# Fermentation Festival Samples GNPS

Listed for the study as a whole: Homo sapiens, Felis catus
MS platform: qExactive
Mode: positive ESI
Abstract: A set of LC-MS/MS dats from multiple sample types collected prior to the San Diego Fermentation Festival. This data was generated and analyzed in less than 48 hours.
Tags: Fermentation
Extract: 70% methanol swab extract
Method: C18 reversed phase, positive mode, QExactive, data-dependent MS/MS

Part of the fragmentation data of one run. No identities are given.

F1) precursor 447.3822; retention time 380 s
107.0858[17.4] 109.1013[30.8] 121.1012[20.8] 123.1169[16.9] 135.1167[21.0] 147.1167[27.0] 149.1327[20.2] 157.1009[18.7] 159.1165[21.1] 175.1105[15.9] 383.3669[21.4] 393.3521[49.6] 411.3627[87.0] 429.3730[100.0]

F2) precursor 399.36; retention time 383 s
105.0702[27.9] 107.0857[26.4] 109.1013[39.9] 121.1013[24.6] 123.1169[26.4] 133.1011[36.6] 145.1010[25.0] 147.1166[45.1] 159.1167[52.7] 161.1324[36.9] 173.1324[24.5] 213.1635[22.2] 381.3519[100.0] 399.3586[22.5]

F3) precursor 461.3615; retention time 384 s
107.0859[5.1] 109.0651[7.0] 109.1015[7.8] 113.0600[4.0] 121.1012[3.6] 123.1166[3.8] 135.1167[6.9] 153.0908[100.0] 163.1485[3.7] 179.1065[7.1] 275.2729[7.1] 415.3569[16.3] 425.3405[4.7] 443.3520[20.3]

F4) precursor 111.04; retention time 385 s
106.9914[100.0]

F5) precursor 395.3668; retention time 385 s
105.0701[28.7] 107.0857[24.6] 109.1013[26.6] 123.1168[18.7] 131.0854[24.2] 133.1010[58.4] 145.1010[96.7] 147.1166[58.9] 159.1166[92.0] 161.1322[21.7] 173.1322[31.9] 199.1478[19.1] 213.1635[18.1] 395.3664[100.0]

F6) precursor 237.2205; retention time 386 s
107.0857[55.3] 109.1014[44.7] 111.0808[10.9] 111.1170[14.0] 121.1012[64.7] 123.1169[36.5] 125.0961[12.0] 135.1167[80.2] 137.1323[22.2] 149.1323[57.0] 163.1479[31.2] 177.1637[10.0] 219.2105[100.0] 237.2208[94.5]

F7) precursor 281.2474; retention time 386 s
105.0702[3.7] 107.0858[6.5] 109.1013[22.9] 111.1170[9.2] 119.0856[6.3] 121.1013[4.1] 123.1167[12.6] 133.1010[10.5] 135.1169[4.1] 137.1324[5.7] 147.1163[8.0] 161.1324[5.3] 245.2259[6.1] 253.2521[100.0]

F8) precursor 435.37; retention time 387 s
109.1014[3.2] 111.1169[3.0] 121.1014[2.5] 123.1165[2.1] 131.0847[2.4] 133.0859[100.0] 135.1168[3.4] 151.0961[8.3] 155.0100[3.1] 159.1168[3.5] 161.1330[2.3] 177.1115[14.5] 195.1216[2.7] 239.1485[9.4]

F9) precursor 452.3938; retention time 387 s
103.0757[3.1] 111.1169[3.3] 133.0859[100.0] 151.0961[8.0] 177.1119[16.5] 195.1224[7.0] 239.1486[22.7]

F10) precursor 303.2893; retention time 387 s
107.0705[100.0] 145.0857[6.6]

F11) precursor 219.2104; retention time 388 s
107.0859[25.2] 109.1014[17.9] 116.9861[4.8] 121.1012[44.7] 123.1171[13.7] 135.1167[57.1] 137.1324[12.2] 149.1321[43.9] 159.1171[3.6] 163.1481[26.5] 177.1637[5.8] 201.1638[4.4] 203.1421[18.3] 219.2099[100.0]

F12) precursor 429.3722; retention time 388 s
109.1013[19.6] 145.1009[16.0] 157.1010[44.1] 159.1166[30.5] 175.1116[20.0] 185.1323[16.6] 199.1477[22.1] 211.1479[20.2] 225.0753[16.6] 229.1585[21.7] 253.1947[23.5] 393.3510[100.0] 411.3618[89.0] 429.3784[20.1]

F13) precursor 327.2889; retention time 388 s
107.0858[17.7] 109.1015[100.0] 111.1171[61.0] 121.1014[35.9] 123.1170[61.4] 135.1165[28.2] 137.1323[29.3] 147.1165[18.6] 149.1320[24.9] 161.1320[15.5] 163.1477[15.3] 263.2731[17.6] 273.2563[15.1] 291.2672[23.6]

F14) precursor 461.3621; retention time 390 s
109.1014[56.2] 133.1011[40.5] 135.1168[38.7] 145.1010[41.1] 153.0908[94.7] 185.1322[51.0] 199.1478[45.4] 239.1790[77.6] 285.1848[51.9] 379.3356[100.0] 397.3484[38.9] 407.3296[40.2] 425.3415[83.5] 443.3530[52.5]

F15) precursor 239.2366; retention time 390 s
105.0336[11.2] 109.1014[100.0] 111.1168[3.1] 123.1169[32.0] 137.1327[5.6] 145.9660[2.5] 163.0758[9.8] 165.1622[3.1]

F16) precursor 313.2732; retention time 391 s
103.0755[5.9] 109.1014[24.8] 111.1169[3.6] 117.0907[3.4] 121.1012[1.5] 123.1171[12.0] 131.1061[1.3] 137.1323[5.0] 151.1487[1.3] 159.1379[1.1] 169.1221[1.6] 239.2366[5.6] 257.2472[15.0] 313.2732[100.0]

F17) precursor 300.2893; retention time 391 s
100.0761[64.4] 107.0859[59.1] 109.1015[61.0] 111.0808[45.7] 111.1171[100.0] 114.0915[59.2] 121.1013[71.2] 125.0964[34.3] 128.1071[36.7] 135.1169[85.3] 149.1324[59.6] 247.2420[46.9] 282.2787[60.5] 300.2894[43.9]

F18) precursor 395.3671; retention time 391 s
105.0702[26.5] 107.0858[24.3] 109.1014[31.3] 111.1171[18.4] 123.1169[20.6] 131.0855[24.2] 133.1011[57.2] 145.1010[95.3] 147.1166[58.5] 159.1166[90.0] 161.1323[24.0] 173.1323[31.9] 255.2100[18.3] 395.3668[100.0]

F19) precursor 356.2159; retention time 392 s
109.1012[4.5] 116.9860[13.3] 135.1164[3.3] 158.9963[100.0] 170.9964[7.9] 175.1110[19.6] 177.0069[44.9] 215.1434[3.2] 219.0172[3.1] 249.1850[4.0] 315.1891[16.7] 321.2784[5.0] 324.1938[33.3] 324.6970[4.2]

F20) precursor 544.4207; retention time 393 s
109.1015[20.8] 121.0649[92.5] 121.1015[11.9] 123.1168[10.5] 133.0859[100.0] 147.0801[19.8] 149.0960[9.6] 165.0908[80.7] 177.1119[15.7] 209.1168[29.3] 285.1699[9.9] 289.2520[45.7] 333.2787[44.8] 359.2060[9.6]

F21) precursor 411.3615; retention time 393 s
109.1014[7.5] 133.1011[4.7] 135.1167[5.1] 145.1009[4.5] 157.1010[11.1] 159.1166[12.4] 161.1324[5.7] 173.1324[4.2] 177.1272[4.7] 211.1477[5.9] 252.1873[4.5] 253.1942[6.5] 393.3513[29.8] 411.3612[100.0]

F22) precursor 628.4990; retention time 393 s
111.1170[5.1] 117.0912[11.4] 131.0702[3.1] 133.0858[100.0] 177.1119[19.8] 447.3474[2.8]

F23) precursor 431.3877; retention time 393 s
107.0857[37.0] 109.1014[34.3] 121.1013[29.2] 133.1010[36.1] 135.1166[33.3] 145.1009[43.2] 147.1166[66.5] 159.1166[48.4] 161.1323[49.1] 241.1945[41.2] 247.2415[31.4] 255.2101[46.5] 395.3673[100.0] 413.3812[42.5]

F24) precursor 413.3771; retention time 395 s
105.0701[34.5] 107.0857[22.0] 109.1014[27.0] 133.1011[42.4] 145.1010[35.9] 147.1166[36.2] 159.1166[91.9] 161.1323[32.3] 173.1322[34.2] 187.1479[22.7] 201.1634[24.0] 213.1635[33.6] 395.3667[100.0] 413.3767[22.3]

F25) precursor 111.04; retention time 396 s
111.0442[46.2] 111.0805[100.0] 111.0920[57.2]

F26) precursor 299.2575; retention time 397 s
105.0700[27.7] 107.0857[38.0] 109.1014[100.0] 111.1171[44.1] 119.0857[64.5] 121.1013[40.2] 123.1168[48.2] 133.1011[76.3] 135.1168[30.5] 137.0960[33.9] 147.1167[55.8] 151.1116[27.8] 161.1321[38.5] 245.2260[41.3]

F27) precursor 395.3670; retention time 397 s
105.0701[23.9] 107.0857[18.3] 109.1014[22.6] 131.0855[17.4] 133.1010[43.8] 145.1010[65.6] 147.1166[42.5] 159.1166[76.9] 161.1323[23.9] 173.1324[25.3] 199.1478[17.1] 213.1632[22.3] 255.2101[16.2] 395.3665[100.0]

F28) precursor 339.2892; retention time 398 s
107.0858[28.0] 109.1014[58.2] 111.0807[12.5] 111.1170[26.2] 121.1012[74.7] 123.1169[24.6] 125.0960[9.0] 135.1167[54.6] 139.1116[11.0] 149.1322[34.0] 163.1479[13.3] 247.2416[27.3] 265.2523[41.6] 339.2888[100.0]

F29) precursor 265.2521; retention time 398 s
107.0859[27.7] 109.1014[42.0] 111.0807[13.1] 111.1170[24.5] 121.1012[83.2] 123.1169[21.0] 135.1167[75.4] 137.1326[7.8] 149.1322[39.5] 151.1481[12.1] 163.1481[14.8] 165.1636[12.3] 247.2415[54.2] 265.2521[100.0]

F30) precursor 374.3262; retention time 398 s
107.0858[19.7] 109.1015[42.9] 111.1171[21.6] 121.1012[78.1] 123.1171[21.5] 135.1167[73.2] 149.1323[38.6] 151.1480[10.7] 153.1271[8.8] 163.1481[20.7] 165.1637[13.5] 247.2417[80.8] 265.2523[100.0] 339.2888[97.4]

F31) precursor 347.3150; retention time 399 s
103.0754[13.7] 107.0705[25.4] 109.1014[3.6] 111.1166[2.8] 119.0851[2.7] 121.1020[2.3] 133.0859[85.1] 151.0963[100.0]

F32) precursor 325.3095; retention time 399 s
107.0856[58.5] 109.1014[67.8] 111.0807[29.8] 111.1168[31.5] 121.1012[97.6] 123.1169[39.3] 125.0960[37.8] 135.1167[100.0] 139.1116[37.3] 149.1324[81.9] 153.1275[31.5] 163.1479[50.3] 177.1640[40.5] 289.2896[34.5]

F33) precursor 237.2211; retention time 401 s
107.0858[27.8] 109.1014[36.1] 111.0805[11.3] 111.1172[14.0] 121.1013[56.0] 123.1169[35.0] 125.0961[9.4] 135.1167[67.2] 137.1324[18.4] 149.1323[54.4] 163.1478[36.1] 177.1638[9.9] 219.2104[100.0] 237.2209[87.1]

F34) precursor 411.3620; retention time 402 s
109.1014[38.3] 121.1013[30.0] 123.1168[24.7] 135.1169[25.7] 145.1011[33.5] 147.1165[27.1] 157.1010[47.3] 159.1167[45.3] 161.1324[25.1] 173.1325[24.4] 175.1116[45.5] 253.1945[24.2] 393.3518[89.0] 411.3631[100.0]

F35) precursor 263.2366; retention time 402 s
107.0858[10.4] 109.1014[57.6] 119.0856[32.1] 121.1012[28.4] 123.1170[32.0] 133.1010[29.7] 135.1169[25.0] 147.1167[21.5] 149.1319[11.3] 161.1322[23.4] 163.1476[21.1] 175.1486[16.7] 245.2264[76.2] 263.2362[100.0]

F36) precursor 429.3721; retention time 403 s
107.0858[25.1] 109.1014[38.0] 133.1010[25.3] 135.1167[30.6] 145.1010[27.5] 147.1167[32.4] 157.1010[33.0] 159.1167[54.2] 161.1322[28.8] 173.1322[24.2] 175.1115[31.2] 253.1947[29.2] 393.3510[96.2] 411.3618[100.0]

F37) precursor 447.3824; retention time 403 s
109.1014[25.1] 121.1012[18.7] 133.1012[16.1] 135.1167[17.8] 145.1012[17.7] 147.1166[19.8] 149.1324[18.7] 157.1012[28.6] 159.1167[38.5] 171.1166[16.2] 173.1324[19.5] 253.1943[21.3] 393.3510[100.0] 411.3625[52.5]

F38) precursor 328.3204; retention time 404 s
109.1014[17.5] 111.1171[3.2] 123.1171[6.5] 137.1325[2.7] 310.3098[39.9] 311.2939[100.0] 328.3213[17.6]

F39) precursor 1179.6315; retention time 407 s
179.0677[5.0] 259.0338[13.4] 315.0962[47.2] 443.1810[4.1] 471.1746[11.6] 499.2426[27.5] 501.2589[4.3] 527.2374[26.2] 545.2478[18.2] 601.3105[100.0]

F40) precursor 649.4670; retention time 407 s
207.0988[100.0] 209.1147[64.9] 221.1146[84.4] 234.1238[15.1] 251.1264[25.3] 281.1357[73.6] 307.1892[6.8] 319.2258[25.2] 335.2212[21.8] 337.2359[6.0] 351.2148[49.0] 353.2299[13.6] 447.3112[7.8] 561.3756[16.9]

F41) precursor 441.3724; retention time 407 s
107.0858[35.1] 109.1014[77.4] 111.0444[30.5] 119.0857[33.4] 121.1013[53.9] 123.1169[44.7] 133.1012[32.2] 135.1168[38.5] 149.1324[38.0] 175.1479[32.3] 191.1793[40.9] 205.1949[34.5] 405.3513[100.0] 423.3691[33.1]

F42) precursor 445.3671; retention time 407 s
107.0857[21.5] 109.1015[34.6] 123.1169[25.2] 135.0803[37.7] 135.1166[20.8] 139.0025[21.2] 157.0132[32.5] 175.1116[32.4] 185.0078[21.3] 191.1064[67.4] 203.0183[27.3] 287.2001[53.8] 409.3462[63.4] 427.3570[100.0]

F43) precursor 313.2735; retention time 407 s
103.0752[8.5] 107.0854[4.8] 109.1014[40.8] 111.1171[4.3] 123.1166[22.2] 127.1121[5.3] 133.1014[4.3] 137.1325[6.5] 149.1317[4.3] 151.1119[5.1] 155.1062[5.3] 169.1224[11.2] 257.2476[12.9] 313.2740[100.0]

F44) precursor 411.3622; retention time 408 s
107.0858[23.5] 109.1015[33.4] 121.1013[30.1] 123.1169[26.0] 133.1012[20.2] 135.1168[28.3] 145.1012[20.3] 147.1168[24.9] 157.1011[37.8] 159.1167[36.3] 161.1322[21.5] 201.1638[22.4] 393.3520[69.9] 411.3644[100.0]

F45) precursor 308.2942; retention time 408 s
109.1014[19.1] 114.0917[29.4] 121.1012[4.0] 123.1170[7.0] 128.1071[29.1] 142.1225[30.2] 156.1383[18.9] 168.1383[7.7] 170.1536[16.6] 184.1694[11.3] 198.1852[7.5] 212.2004[6.7] 226.2163[8.0] 308.2946[100.0]

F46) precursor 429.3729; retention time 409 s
107.0857[18.4] 109.1013[26.0] 121.1012[20.0] 135.1167[20.2] 147.1167[20.8] 157.1011[18.6] 159.1166[31.4] 175.1116[23.4] 253.1947[24.7] 271.2050[19.6] 295.2415[17.1] 393.3511[97.5] 411.3619[100.0] 429.3730[42.6]

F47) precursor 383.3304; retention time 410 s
109.1015[88.2] 121.1012[59.0] 127.1118[55.4] 133.1012[45.3] 135.1167[63.5] 147.1167[64.0] 149.1326[47.6] 159.1165[51.4] 161.1323[100.0] 175.1480[46.3] 201.1635[45.0] 215.1790[49.1] 365.3197[47.7] 383.3277[62.2]

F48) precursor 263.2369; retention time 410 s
105.0700[18.2] 107.0861[23.0] 109.1014[28.7] 119.0853[29.6] 121.1011[35.2] 123.1170[17.7] 133.1009[41.9] 135.1168[19.5] 147.1167[32.8] 161.1323[32.7] 163.1478[23.2] 175.1483[25.4] 245.2259[100.0] 263.2366[67.3]

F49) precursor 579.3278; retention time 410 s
152.9946[6.3] 162.9788[7.0] 180.9894[67.6] 216.9896[5.4] 219.0048[14.0] 234.9998[32.6] 237.0524[6.0] 244.9841[20.7] 262.9946[100.0] 291.0627[5.5] 293.2080[4.0] 319.0579[5.4] 419.2762[4.2] 491.3356[7.6]

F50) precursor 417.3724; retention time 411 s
109.1013[16.0] 123.1169[12.8] 133.1011[14.1] 145.1009[12.7] 147.1166[12.3] 149.1323[12.2] 159.1166[30.6] 161.1324[14.3] 173.1323[14.6] 187.1481[14.3] 201.1635[14.0] 213.1636[13.5] 381.3513[55.6] 399.3620[100.0]

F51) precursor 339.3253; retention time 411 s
107.0858[58.7] 109.1014[80.5] 111.0805[34.4] 111.1171[40.0] 121.1013[99.1] 123.1169[44.9] 125.0962[40.0] 135.1167[100.0] 139.1116[40.7] 149.1323[81.6] 153.1271[35.7] 163.1478[52.0] 177.1635[43.0] 303.3048[32.7]

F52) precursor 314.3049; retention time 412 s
100.0756[21.1] 107.0858[49.5] 109.1015[95.7] 111.0807[55.3] 111.1171[100.0] 114.0913[45.2] 121.1011[60.6] 123.1170[70.6] 135.1165[71.6] 149.1324[28.2] 177.1636[24.4] 261.2574[22.3] 268.2996[62.3] 296.2955[27.9]

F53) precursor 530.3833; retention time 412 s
135.1168[24.0] 179.1064[18.8] 185.1322[34.6] 187.1481[20.3] 189.1636[24.8] 191.1792[100.0] 203.1431[45.7] 203.1790[29.9] 231.1378[21.0] 263.1638[20.3] 375.3040[30.5] 393.3161[22.3] 435.3252[32.5] 453.3359[31.0]

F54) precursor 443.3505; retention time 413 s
105.0701[62.9] 107.0859[59.6] 109.1015[93.9] 121.1014[51.7] 123.1169[50.9] 133.1013[37.8] 135.1168[61.6] 137.1327[36.7] 145.1008[31.1] 147.1165[32.4] 151.0755[34.8] 159.1169[31.5] 425.3404[83.1] 443.3454[100.0]

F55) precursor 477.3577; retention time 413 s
109.1017[12.6] 133.1009[13.1] 177.0913[12.3] 259.1719[11.6] 283.2632[14.1] 301.2166[11.7] 308.1121[11.8] 353.3191[24.1] 365.1764[14.3] 399.3252[100.0] 413.3411[96.9] 431.3523[28.3] 441.3339[14.3] 459.3434[14.1]

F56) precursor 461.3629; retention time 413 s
105.0701[55.6] 107.0855[74.5] 109.1014[100.0] 111.1168[51.9] 121.1011[65.5] 123.1165[58.9] 135.1168[63.7] 145.0856[47.7] 147.1165[48.6] 159.1168[50.6] 286.2462[52.2] 379.3362[66.0] 397.3491[69.3] 425.3416[71.6]

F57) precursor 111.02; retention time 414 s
102.9567[100.0]

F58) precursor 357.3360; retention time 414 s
107.0858[48.2] 109.1014[66.5] 111.0807[30.8] 111.1170[41.9] 121.1013[86.8] 123.1169[36.2] 125.0961[36.2] 135.1167[100.0] 139.1116[49.7] 149.1324[83.0] 153.1272[39.1] 163.1479[54.7] 177.1636[35.2] 303.3043[35.3]

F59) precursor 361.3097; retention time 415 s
107.0858[58.4] 109.1014[72.6] 119.0856[39.5] 121.1012[55.0] 123.1168[34.6] 133.1011[62.0] 135.1167[48.5] 147.1166[47.3] 161.1322[100.0] 163.1477[34.2] 175.1478[43.8] 189.1634[43.8] 301.2884[44.3] 333.2482[54.6]

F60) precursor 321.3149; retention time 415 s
107.0858[23.8] 109.1014[75.0] 111.1170[48.7] 121.1012[56.6] 123.1169[42.6] 125.1325[13.8] 135.1167[54.5] 137.1323[20.6] 149.1323[34.0] 163.1479[22.1] 177.1635[12.6] 191.1791[11.8] 303.3040[81.7] 321.3147[100.0]

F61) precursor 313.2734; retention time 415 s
103.0756[7.4] 107.0856[3.9] 109.1014[39.0] 111.1169[6.9] 121.1010[7.1] 123.1169[19.2] 125.0961[3.9] 133.1012[4.7] 135.1168[5.5] 137.1322[7.1] 169.1221[5.5] 239.2372[7.4] 257.2472[15.9] 313.2735[100.0]

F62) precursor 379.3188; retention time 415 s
107.0857[57.9] 109.1015[98.6] 121.1013[56.9] 123.1169[65.8] 133.1011[76.9] 135.1167[51.9] 147.1167[64.7] 157.1008[98.7] 161.1324[100.0] 177.1635[50.2] 189.1636[48.7] 221.1531[49.3] 301.2885[69.0] 361.3106[60.8]

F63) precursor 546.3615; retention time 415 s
177.0543[10.2] 179.0701[11.2] 195.0649[4.6] 205.0493[9.6] 207.0648[22.2] 223.0598[34.1] 233.0443[4.8] 241.0701[7.5] 251.0545[100.0] 269.0650[26.3] 279.1222[11.8] 297.1330[6.5] 307.1165[7.5] 325.1277[6.6]

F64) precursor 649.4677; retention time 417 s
195.0991[14.0] 207.0995[9.8] 221.1152[7.0] 251.1246[7.0] 281.1355[100.0] 319.2242[7.2] 335.2181[9.7] 351.1776[8.1] 351.2144[11.8] 389.1189[6.2] 519.2563[7.8] 533.3474[7.7] 561.3787[8.9] 631.4339[6.7]

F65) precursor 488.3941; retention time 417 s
109.1014[17.7] 115.0756[13.6] 121.1012[8.4] 127.1118[8.6] 135.1167[9.3] 173.1171[8.3] 189.1121[5.6] 201.1482[20.8] 229.1796[6.7] 265.2517[8.4] 299.2210[6.8] 339.2888[100.0] 383.2792[6.2] 453.3522[7.7]

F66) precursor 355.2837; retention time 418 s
109.1014[100.0] 111.1170[31.4] 121.1010[6.4] 123.1169[49.7] 125.1323[2.9] 133.1010[2.7] 135.1172[3.2] 137.1321[20.8] 149.1325[2.6] 151.1481[6.8] 193.1953[6.4] 211.2055[41.7] 285.0081[2.3] 355.2835[78.7]

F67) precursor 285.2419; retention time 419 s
103.0756[9.5] 109.1015[38.1] 111.1171[14.0] 117.0915[1.9] 123.1165[14.0] 137.1328[7.7] 145.1005[2.5] 163.1475[1.7] 165.0911[2.0] 211.2063[10.6] 229.2153[19.2] 285.2429[100.0]

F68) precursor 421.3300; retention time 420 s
107.0858[25.8] 109.1014[42.9] 121.1012[36.8] 123.1167[27.2] 135.1167[68.5] 149.1322[22.5] 163.1481[33.3] 199.1477[27.0] 221.1531[22.8] 235.1685[35.3] 245.1534[33.5] 275.2728[100.0] 375.3250[47.3] 385.3095[25.8]

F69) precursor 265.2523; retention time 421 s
107.0858[25.0] 109.1013[55.3] 111.1170[30.7] 121.1012[60.5] 123.1169[22.3] 135.1167[68.0] 137.1323[14.9] 149.1323[46.9] 151.1479[14.1] 163.1479[26.3] 177.1636[17.8] 191.1794[13.8] 247.2416[76.8] 265.2521[100.0]

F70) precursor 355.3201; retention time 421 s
109.1014[100.0] 111.1170[43.0] 121.1010[18.4] 123.1168[44.1] 125.1323[12.6] 127.1118[13.0] 135.1168[15.3] 137.1323[20.8] 149.1326[13.7] 151.1481[10.1] 161.1323[11.6] 211.2052[14.0] 301.2881[10.1] 319.2982[13.5]

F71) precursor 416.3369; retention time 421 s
109.1014[17.1] 111.1171[2.7] 113.0599[4.0] 115.0755[8.6] 123.1169[8.7] 125.0597[100.0] 137.1324[4.2] 143.0701[68.7] 239.2365[15.6]

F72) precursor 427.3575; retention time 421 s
107.0857[61.8] 109.1014[100.0] 121.1012[69.1] 123.1168[56.2] 133.1010[39.9] 135.1167[58.7] 147.1166[56.2] 149.1323[48.7] 153.0909[35.8] 191.1791[79.7] 203.1792[53.9] 217.1946[50.9] 409.3470[69.5] 427.3624[99.0]

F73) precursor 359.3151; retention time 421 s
103.0757[10.2] 109.1013[100.0] 111.1170[37.9] 121.1012[3.8] 123.1169[54.1] 125.1321[4.1] 135.1165[3.1] 137.1324[18.5] 151.1473[4.7] 201.1634[2.4] 249.2569[2.3] 267.2680[3.5] 285.2778[16.7] 341.3048[90.9]

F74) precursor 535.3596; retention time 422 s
109.1014[2.4] 195.0990[21.3] 197.0783[44.5] 209.0782[7.3] 223.0937[2.4] 235.1300[2.1] 251.1248[6.8] 253.1045[6.5] 317.2079[3.1] 335.2186[45.4] 339.2888[17.8] 361.2716[2.3] 447.2683[3.1] 535.3636[100.0]

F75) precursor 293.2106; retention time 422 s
119.0854[9.0] 123.0804[8.3] 133.1013[9.9] 145.1011[8.8] 149.0958[18.1] 151.1115[100.0] 159.1168[9.9] 163.1113[31.0] 165.1274[10.6] 177.1273[16.3] 205.1223[10.3] 223.1323[26.5] 275.2000[22.7] 293.2113[43.9]

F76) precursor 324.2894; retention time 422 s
107.0858[38.0] 109.1014[44.8] 111.0807[28.7] 111.1170[30.3] 121.1013[59.6] 125.0961[36.6] 135.1168[88.1] 139.1116[40.1] 149.1323[73.0] 153.1273[38.9] 163.1479[54.0] 177.1635[33.3] 247.2416[100.0] 265.2521[53.6]

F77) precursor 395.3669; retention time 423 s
105.0700[22.3] 107.0857[26.1] 109.1015[33.5] 121.1013[24.6] 123.1168[23.1] 131.0854[21.4] 133.1011[44.9] 135.1167[20.7] 145.1010[65.5] 147.1166[60.4] 159.1166[79.5] 161.1322[28.9] 173.1323[29.5] 395.3681[100.0]

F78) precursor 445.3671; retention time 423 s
107.0857[60.5] 109.1014[53.5] 111.1170[39.4] 121.1015[41.1] 123.0805[43.3] 123.1169[39.7] 135.1167[36.7] 145.1009[39.1] 159.1166[37.2] 173.0959[43.8] 255.1740[39.2] 269.1897[84.5] 409.3459[100.0] 427.3574[69.4]

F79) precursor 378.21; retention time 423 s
237.0579[2.3] 243.0677[2.2] 255.0670[3.1] 257.0825[4.3] 333.1508[12.3] 335.1662[78.1] 337.1819[86.9] 353.1768[12.0] 355.1925[100.0]

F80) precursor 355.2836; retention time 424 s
109.1014[100.0] 111.1170[33.2] 121.1011[14.0] 123.1168[41.2] 125.1326[9.0] 133.1009[12.1] 135.1167[14.7] 137.1323[19.9] 149.1324[10.1] 151.1478[10.2] 161.1323[10.7] 211.2057[9.9] 239.2365[19.7] 355.2841[68.8]

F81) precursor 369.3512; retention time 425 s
107.0858[19.3] 109.1014[56.9] 121.1013[22.0] 123.1169[27.1] 133.1011[25.1] 135.1167[57.2] 147.1167[100.0] 149.1323[32.6] 161.1323[79.8] 175.1480[33.9] 189.1636[18.8] 215.1793[23.6] 243.2104[21.1] 369.3510[95.9]

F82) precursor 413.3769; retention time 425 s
105.0701[16.0] 109.1014[20.0] 133.1011[19.7] 145.1010[15.4] 147.1166[19.1] 159.1166[46.7] 161.1323[21.9] 173.1323[24.6] 201.1635[17.5] 213.1635[23.4] 241.1947[14.3] 255.2103[17.7] 395.3674[100.0] 413.3792[28.8]

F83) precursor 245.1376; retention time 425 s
107.0857[23.1] 109.1014[5.5] 111.0806[2.6] 125.0961[100.0] 135.0802[10.8] 135.1166[2.4] 143.1066[2.7] 153.0908[7.1] 171.1013[18.7] 189.1119[67.4] 227.1275[6.0] 227.1793[7.3] 245.1374[36.6]

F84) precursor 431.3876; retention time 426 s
105.0701[12.4] 109.1014[15.6] 133.1011[15.4] 135.1167[12.1] 147.1167[13.4] 159.1167[37.9] 161.1323[14.2] 173.1323[14.6] 187.1479[13.4] 201.1635[13.1] 213.1635[15.4] 255.2103[12.2] 395.3671[52.4] 413.3777[100.0]

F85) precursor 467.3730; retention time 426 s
107.0859[28.1] 109.1015[51.3] 111.0807[100.0] 111.1171[19.1] 121.1012[54.4] 123.1172[19.1] 129.0911[36.5] 135.1167[54.2] 149.1322[23.6] 163.1479[8.5] 247.2418[10.4] 265.2533[14.7] 339.2890[88.3] 447.3457[11.2]

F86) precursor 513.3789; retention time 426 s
109.1015[21.9] 111.0807[26.2] 121.1011[18.8] 129.0911[8.7] 135.1164[14.1] 139.0755[8.6] 149.1325[7.4] 157.0857[39.9] 175.0963[64.4] 213.1118[100.0] 231.1226[39.5] 265.2520[8.0] 339.2889[39.3] 495.3665[28.5]

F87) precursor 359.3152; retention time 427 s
103.0759[5.7] 109.1014[98.8] 111.1170[31.8] 117.0906[2.3] 123.1169[43.3] 125.1328[6.2] 137.1323[18.8] 179.1795[2.2] 249.2584[3.4] 267.2674[6.1] 285.2776[15.5] 341.3046[100.0]

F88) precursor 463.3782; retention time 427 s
107.0858[72.3] 109.1015[100.0] 119.0857[47.2] 121.1012[80.1] 123.1169[53.9] 135.1168[53.5] 145.1010[51.0] 147.1167[65.8] 149.1323[63.5] 159.1167[52.0] 161.1324[51.2] 191.1060[58.8] 427.3576[84.0] 445.3701[49.8]

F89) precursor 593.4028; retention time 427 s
109.1018[5.2] 239.0888[4.7] 281.1353[26.0] 293.2079[5.2] 295.1502[6.0] 313.2710[3.6] 321.2401[10.0] 337.1617[6.2] 447.3051[11.4] 449.3202[2.7] 461.3213[2.8] 477.3142[4.0] 505.3520[15.5] 593.4008[100.0]

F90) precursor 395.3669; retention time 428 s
105.0702[29.5] 109.1013[20.9] 133.1010[22.1] 135.1166[18.1] 145.1010[21.7] 147.1166[26.2] 149.1323[16.5] 159.1166[55.0] 161.1323[24.0] 173.1323[25.2] 201.1636[19.3] 213.1635[20.3] 255.2103[21.7] 395.3666[100.0]

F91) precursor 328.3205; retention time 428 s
100.0760[40.0] 107.0857[38.9] 109.1014[50.2] 111.0807[36.5] 111.1171[100.0] 114.0915[47.6] 121.1013[42.5] 125.0960[30.1] 128.1067[29.3] 135.1167[60.9] 149.1326[44.0] 275.2727[28.7] 310.3098[50.8] 328.3203[29.0]
